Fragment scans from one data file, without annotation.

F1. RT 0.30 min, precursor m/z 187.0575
Dominant (over 60%): 187.057
Major (25 to 60%): 118.967	119.975
Minor (5 to 25%): 116.952	117.959	134.962
Trace (up to 5%): 55.935	79.021	90.948	100.957	135.970

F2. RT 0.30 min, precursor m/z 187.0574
Dominant (over 60%): 187.057
Minor (5 to 25%): 116.951	118.967	119.975
Trace (up to 5%): 103.091	117.959	134.962	135.970	141.983	142.950	145.955	163.940	163.964	163.978

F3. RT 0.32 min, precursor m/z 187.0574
Dominant (over 60%): 118.967	119.975
Major (25 to 60%): 55.935	116.952	187.058
Minor (5 to 25%): 71.080	90.085	90.948	105.935	109.065	117.959	118.943	128.951	134.962

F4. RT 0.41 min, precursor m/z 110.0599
Dominant (over 60%): 110.060
Trace (up to 5%): 67.042	78.034	82.065	96.044

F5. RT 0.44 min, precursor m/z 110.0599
Dominant (over 60%): 110.060
Trace (up to 5%): 67.042	78.034	82.065	96.044

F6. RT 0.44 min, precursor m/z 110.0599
Dominant (over 60%): 110.060
Minor (5 to 25%): 96.044
Trace (up to 5%): 55.055	65.039	67.042	78.034	80.049	82.065	92.049	95.037

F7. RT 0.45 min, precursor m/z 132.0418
Dominant (over 60%): 122.019
Major (25 to 60%): 90.903	132.042
Minor (5 to 25%): 114.054	116.144

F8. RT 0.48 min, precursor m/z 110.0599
Dominant (over 60%): 110.060
Trace (up to 5%): 67.042	78.034	82.065	96.044

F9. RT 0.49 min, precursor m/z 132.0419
Dominant (over 60%): 90.903	105.140	122.019
Major (25 to 60%): 90.028	100.069	132.041

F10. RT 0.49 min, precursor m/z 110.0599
Dominant (over 60%): 110.060
Minor (5 to 25%): 96.044
Trace (up to 5%): 65.039	67.042	78.034	80.050	82.065	87.004	92.050	95.036

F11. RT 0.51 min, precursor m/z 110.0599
Dominant (over 60%): 110.060
Trace (up to 5%): 67.042	77.999	82.065	87.004	96.044

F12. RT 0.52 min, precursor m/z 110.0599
Dominant (over 60%): 110.060
Minor (5 to 25%): 96.044
Trace (up to 5%): 65.039	67.042	77.999	78.034	80.050	82.065	87.004	95.037

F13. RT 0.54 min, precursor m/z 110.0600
Dominant (over 60%): 110.060
Minor (5 to 25%): 96.044
Trace (up to 5%): 65.039	67.042	77.999	78.034	80.049	82.065	87.004	95.036

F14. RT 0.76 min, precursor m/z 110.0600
Dominant (over 60%): 110.060
Minor (5 to 25%): 87.004
Trace (up to 5%): 77.999	82.065	96.009	96.044

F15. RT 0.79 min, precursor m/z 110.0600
Dominant (over 60%): 110.060
Minor (5 to 25%): 87.004
Trace (up to 5%): 77.999	82.065	96.009	96.045

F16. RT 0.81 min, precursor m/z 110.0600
Dominant (over 60%): 110.060
Minor (5 to 25%): 87.004
Trace (up to 5%): 77.999	82.065	96.009	96.044	105.003

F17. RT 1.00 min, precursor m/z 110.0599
Dominant (over 60%): 110.060
Minor (5 to 25%): 87.004
Trace (up to 5%): 65.039	67.042	77.999	78.034	82.065	90.948	95.036	96.009	96.044

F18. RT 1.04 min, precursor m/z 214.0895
Dominant (over 60%): 95.049	105.045	142.996
Major (25 to 60%): 53.039
Minor (5 to 25%): 54.042	57.070	77.039	96.052	142.003	160.021
Trace (up to 5%): 51.023	72.081	106.048

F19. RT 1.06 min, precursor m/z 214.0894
Dominant (over 60%): 142.996
Major (25 to 60%): 95.049	160.022
Minor (5 to 25%): 53.039	57.070	77.039	105.045	142.004
Trace (up to 5%): 72.081

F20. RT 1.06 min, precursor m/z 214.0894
Dominant (over 60%): 95.049	142.996
Major (25 to 60%): 53.039	105.045
Minor (5 to 25%): 57.070	77.039	96.052	142.004	160.022
Trace (up to 5%): 54.042	81.033	97.056	106.048

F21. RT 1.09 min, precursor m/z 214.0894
Dominant (over 60%): 95.049	142.996
Major (25 to 60%): 53.039	105.045
Minor (5 to 25%): 57.070	77.039	142.003	160.022
Trace (up to 5%): 54.042	72.081	81.034	96.053	97.056	106.048

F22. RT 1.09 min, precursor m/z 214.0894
Dominant (over 60%): 142.996
Major (25 to 60%): 95.049	160.022
Minor (5 to 25%): 53.039	57.070	77.038	105.045	142.004
Trace (up to 5%): 72.081	159.030

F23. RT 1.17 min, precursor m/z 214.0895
Dominant (over 60%): 142.996
Major (25 to 60%): 95.049	160.022
Minor (5 to 25%): 53.039	57.070	77.038	105.045	142.004
Trace (up to 5%): 72.081	159.031

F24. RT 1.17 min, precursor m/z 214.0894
Dominant (over 60%): 95.049	105.045	142.996
Major (25 to 60%): 53.039
Minor (5 to 25%): 57.070	77.039	81.034	96.053	142.003	160.023
Trace (up to 5%): 54.042	72.081	97.056	106.048

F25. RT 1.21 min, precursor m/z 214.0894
Dominant (over 60%): 142.996
Major (25 to 60%): 95.049	160.022
Minor (5 to 25%): 53.039	57.070	77.038	105.045	142.003
Trace (up to 5%): 72.081	141.001

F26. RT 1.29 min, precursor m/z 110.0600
Dominant (over 60%): 110.060
Major (25 to 60%): 87.004
Minor (5 to 25%): 77.999
Trace (up to 5%): 82.065	96.009	96.044	105.003

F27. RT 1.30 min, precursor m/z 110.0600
Dominant (over 60%): 110.060
Major (25 to 60%): 87.004
Minor (5 to 25%): 77.999
Trace (up to 5%): 72.937	82.065	96.009	96.044	100.024	105.003

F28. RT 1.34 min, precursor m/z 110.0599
Dominant (over 60%): 110.060
Minor (5 to 25%): 77.999	87.004
Trace (up to 5%): 82.065	96.009	96.044	105.003

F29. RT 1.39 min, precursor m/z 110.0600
Dominant (over 60%): 110.060
Major (25 to 60%): 87.004
Minor (5 to 25%): 77.999
Trace (up to 5%): 96.009	96.045

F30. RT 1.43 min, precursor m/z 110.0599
Dominant (over 60%): 110.060
Major (25 to 60%): 87.004
Minor (5 to 25%): 77.999
Trace (up to 5%): 82.065	96.009	96.044	105.003

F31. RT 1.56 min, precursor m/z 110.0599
Dominant (over 60%): 110.060
Major (25 to 60%): 87.004
Minor (5 to 25%): 77.999
Trace (up to 5%): 96.009	96.045	105.004

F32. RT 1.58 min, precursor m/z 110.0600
Dominant (over 60%): 110.060
Major (25 to 60%): 87.004
Minor (5 to 25%): 77.999
Trace (up to 5%): 96.009	96.044

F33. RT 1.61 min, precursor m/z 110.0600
Dominant (over 60%): 110.060
Major (25 to 60%): 87.004
Minor (5 to 25%): 77.999
Trace (up to 5%): 82.065	96.009	96.044	100.024

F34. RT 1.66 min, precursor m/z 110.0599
Dominant (over 60%): 110.060
Major (25 to 60%): 87.004
Minor (5 to 25%): 77.999
Trace (up to 5%): 96.009	96.044

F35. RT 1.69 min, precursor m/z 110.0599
Dominant (over 60%): 110.060
Major (25 to 60%): 87.004
Minor (5 to 25%): 77.999
Trace (up to 5%): 96.009	96.044

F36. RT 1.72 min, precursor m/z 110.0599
Dominant (over 60%): 110.060
Major (25 to 60%): 87.004
Minor (5 to 25%): 77.999
Trace (up to 5%): 67.042	72.937	82.065	90.948	95.037	96.009	96.045

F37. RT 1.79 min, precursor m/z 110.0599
Dominant (over 60%): 110.060
Major (25 to 60%): 87.004
Minor (5 to 25%): 77.999
Trace (up to 5%): 65.039	67.042	68.982	80.049	82.065	90.948	95.036	96.010	96.044

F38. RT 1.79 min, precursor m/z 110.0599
Dominant (over 60%): 110.060
Major (25 to 60%): 87.004
Minor (5 to 25%): 77.999
Trace (up to 5%): 96.009	96.044

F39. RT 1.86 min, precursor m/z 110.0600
Dominant (over 60%): 110.060
Major (25 to 60%): 87.004
Minor (5 to 25%): 77.999
Trace (up to 5%): 96.009

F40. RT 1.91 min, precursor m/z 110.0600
Dominant (over 60%): 110.060
Major (25 to 60%): 87.004
Minor (5 to 25%): 77.999	96.045
Trace (up to 5%): 67.042	78.034	82.065	90.948	95.036	96.009	100.024	105.003

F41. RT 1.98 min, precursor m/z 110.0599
Dominant (over 60%): 110.060
Major (25 to 60%): 87.004
Minor (5 to 25%): 77.999
Trace (up to 5%): 67.042	72.937	78.033	82.065	90.948	96.009	96.044

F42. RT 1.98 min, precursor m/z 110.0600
Dominant (over 60%): 110.060
Major (25 to 60%): 87.004
Minor (5 to 25%): 77.999
Trace (up to 5%): 96.009	96.045

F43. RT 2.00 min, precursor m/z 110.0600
Dominant (over 60%): 110.060
Major (25 to 60%): 87.004
Minor (5 to 25%): 77.999
Trace (up to 5%): 62.997	67.042	72.937	82.065	90.948	92.049	96.009	96.044	105.003

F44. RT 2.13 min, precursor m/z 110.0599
Dominant (over 60%): 110.060
Major (25 to 60%): 87.004
Minor (5 to 25%): 77.999
Trace (up to 5%): 96.009	100.025

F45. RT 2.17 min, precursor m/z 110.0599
Dominant (over 60%): 110.060
Major (25 to 60%): 87.004
Minor (5 to 25%): 77.999
Trace (up to 5%): 67.042	68.982	96.009	96.044	100.024

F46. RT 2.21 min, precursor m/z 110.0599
Dominant (over 60%): 110.060
Major (25 to 60%): 87.004
Minor (5 to 25%): 77.999
Trace (up to 5%): 67.042	72.937	82.065	96.009	96.044	105.003

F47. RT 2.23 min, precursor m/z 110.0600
Dominant (over 60%): 110.060
Major (25 to 60%): 87.004
Minor (5 to 25%): 77.999
Trace (up to 5%): 90.948	96.009

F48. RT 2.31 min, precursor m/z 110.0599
Dominant (over 60%): 110.060
Major (25 to 60%): 87.004
Minor (5 to 25%): 77.999
Trace (up to 5%): 82.065	96.009	96.044

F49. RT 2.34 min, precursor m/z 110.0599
Dominant (over 60%): 110.060
Major (25 to 60%): 87.004
Minor (5 to 25%): 77.999
Trace (up to 5%): 96.009	100.024

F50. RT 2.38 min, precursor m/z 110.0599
Dominant (over 60%): 110.060
Major (25 to 60%): 87.004
Minor (5 to 25%): 77.999
Trace (up to 5%): 67.042	72.937	82.065	90.948	95.873	96.009	96.044

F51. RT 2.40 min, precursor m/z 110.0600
Dominant (over 60%): 110.060
Major (25 to 60%): 87.004
Minor (5 to 25%): 77.999
Trace (up to 5%): 82.065	96.009	100.024

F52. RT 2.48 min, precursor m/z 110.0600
Dominant (over 60%): 110.060
Major (25 to 60%): 87.004
Minor (5 to 25%): 77.999
Trace (up to 5%): 67.042	72.937	78.034	82.065	90.948	96.009	96.044	100.024	105.003

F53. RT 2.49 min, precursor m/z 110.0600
Dominant (over 60%): 110.060
Major (25 to 60%): 87.004
Minor (5 to 25%): 77.999
Trace (up to 5%): 82.065	96.009

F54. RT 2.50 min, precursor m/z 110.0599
Dominant (over 60%): 110.060
Major (25 to 60%): 87.004
Minor (5 to 25%): 77.999
Trace (up to 5%): 96.009	96.044

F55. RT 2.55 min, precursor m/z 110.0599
Dominant (over 60%): 110.060
Major (25 to 60%): 87.004
Minor (5 to 25%): 77.999
Trace (up to 5%): 67.041	72.937	82.065	90.948	96.009	96.044	105.003

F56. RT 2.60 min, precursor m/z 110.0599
Dominant (over 60%): 110.060
Major (25 to 60%): 87.004
Minor (5 to 25%): 77.999
Trace (up to 5%): 65.039	67.042	68.982	82.065	90.948	96.010	96.044	105.003

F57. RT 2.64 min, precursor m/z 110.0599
Dominant (over 60%): 110.060
Major (25 to 60%): 87.004
Minor (5 to 25%): 77.999
Trace (up to 5%): 96.009	96.044	100.024

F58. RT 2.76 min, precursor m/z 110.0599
Dominant (over 60%): 110.060
Major (25 to 60%): 87.004
Minor (5 to 25%): 77.999
Trace (up to 5%): 67.041	72.937	82.065	94.884	96.009	96.044	105.002

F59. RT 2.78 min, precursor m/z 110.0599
Dominant (over 60%): 110.060
Major (25 to 60%): 87.004
Minor (5 to 25%): 77.999	96.009
Trace (up to 5%): 82.065	96.044

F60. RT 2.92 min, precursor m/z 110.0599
Dominant (over 60%): 110.060
Major (25 to 60%): 87.004
Minor (5 to 25%): 77.999
Trace (up to 5%): 67.042	72.937	82.065	96.009	96.044	105.004

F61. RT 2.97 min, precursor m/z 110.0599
Dominant (over 60%): 110.060
Major (25 to 60%): 87.004
Minor (5 to 25%): 77.999
Trace (up to 5%): 82.065	96.009	96.044	100.024	105.003

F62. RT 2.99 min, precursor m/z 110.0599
Dominant (over 60%): 110.060
Major (25 to 60%): 87.004
Minor (5 to 25%): 77.999
Trace (up to 5%): 67.042	78.034	82.065	90.947	96.009	96.044	101.897

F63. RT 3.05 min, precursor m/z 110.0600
Dominant (over 60%): 110.060
Major (25 to 60%): 87.004
Minor (5 to 25%): 77.999
Trace (up to 5%): 82.065	96.009	100.024

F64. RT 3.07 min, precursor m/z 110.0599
Dominant (over 60%): 110.060
Major (25 to 60%): 87.004
Minor (5 to 25%): 77.999
Trace (up to 5%): 96.009

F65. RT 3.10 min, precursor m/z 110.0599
Dominant (over 60%): 110.060
Major (25 to 60%): 87.004
Minor (5 to 25%): 77.999
Trace (up to 5%): 96.009

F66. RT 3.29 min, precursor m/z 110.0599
Dominant (over 60%): 110.060
Major (25 to 60%): 87.004
Minor (5 to 25%): 77.999
Trace (up to 5%): 72.937	82.065	96.045

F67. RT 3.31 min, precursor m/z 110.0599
Dominant (over 60%): 110.060
Major (25 to 60%): 87.004
Minor (5 to 25%): 77.999
Trace (up to 5%): 96.010	105.003

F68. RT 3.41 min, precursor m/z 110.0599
Dominant (over 60%): 110.060
Major (25 to 60%): 87.004
Minor (5 to 25%): 77.999
Trace (up to 5%): 82.065	90.948	96.044	105.003

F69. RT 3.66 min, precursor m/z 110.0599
Dominant (over 60%): 110.060
Major (25 to 60%): 87.004
Minor (5 to 25%): 77.999
Trace (up to 5%): 96.009

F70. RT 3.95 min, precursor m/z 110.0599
Dominant (over 60%): 87.004	110.060
Minor (5 to 25%): 77.999	96.009
Trace (up to 5%): 82.065

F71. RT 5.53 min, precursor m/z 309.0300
Dominant (over 60%): 63.929	220.582	235.127

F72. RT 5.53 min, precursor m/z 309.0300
Dominant (over 60%): 56.450	80.516	82.988

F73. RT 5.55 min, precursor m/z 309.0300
Dominant (over 60%): 63.853	96.510	147.014

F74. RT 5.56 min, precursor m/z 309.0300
Dominant (over 60%): 113.449	217.113	292.140

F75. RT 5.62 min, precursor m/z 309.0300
Dominant (over 60%): 61.097	119.828	301.952

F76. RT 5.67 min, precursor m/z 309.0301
Dominant (over 60%): 59.544	65.928

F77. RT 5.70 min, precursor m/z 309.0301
Dominant (over 60%): 59.871	66.124	66.173	71.785	112.137	120.201	141.963	212.496

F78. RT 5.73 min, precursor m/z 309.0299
Dominant (over 60%): 217.106	309.030

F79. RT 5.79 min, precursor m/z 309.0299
Dominant (over 60%): 54.037	57.014	78.933	200.793	257.816	293.227

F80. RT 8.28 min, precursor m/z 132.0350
Dominant (over 60%): 54.346	55.204	57.230	58.378	67.183	71.451	78.002	99.448

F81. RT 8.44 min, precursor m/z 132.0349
Dominant (over 60%): 52.802	78.979	85.319	94.145

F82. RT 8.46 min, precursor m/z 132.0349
Dominant (over 60%): 54.152	55.608	95.202	115.337

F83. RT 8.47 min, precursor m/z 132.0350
Dominant (over 60%): 69.511	86.096

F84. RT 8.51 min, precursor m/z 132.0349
Dominant (over 60%): 80.171	85.256	120.933

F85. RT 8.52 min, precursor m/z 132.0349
Dominant (over 60%): 73.605	74.846	75.441	86.096	94.503	97.930	114.327

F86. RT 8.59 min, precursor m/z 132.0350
Dominant (over 60%): 62.985	96.685

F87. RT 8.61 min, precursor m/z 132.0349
Dominant (over 60%): 52.182	56.753	80.266	83.917	85.761	126.610

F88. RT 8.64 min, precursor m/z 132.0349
Dominant (over 60%): 58.761	68.930	75.513	78.560	84.229	86.422	88.764	125.671

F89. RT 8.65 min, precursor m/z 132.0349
Dominant (over 60%): 58.979	89.635	90.903	91.992
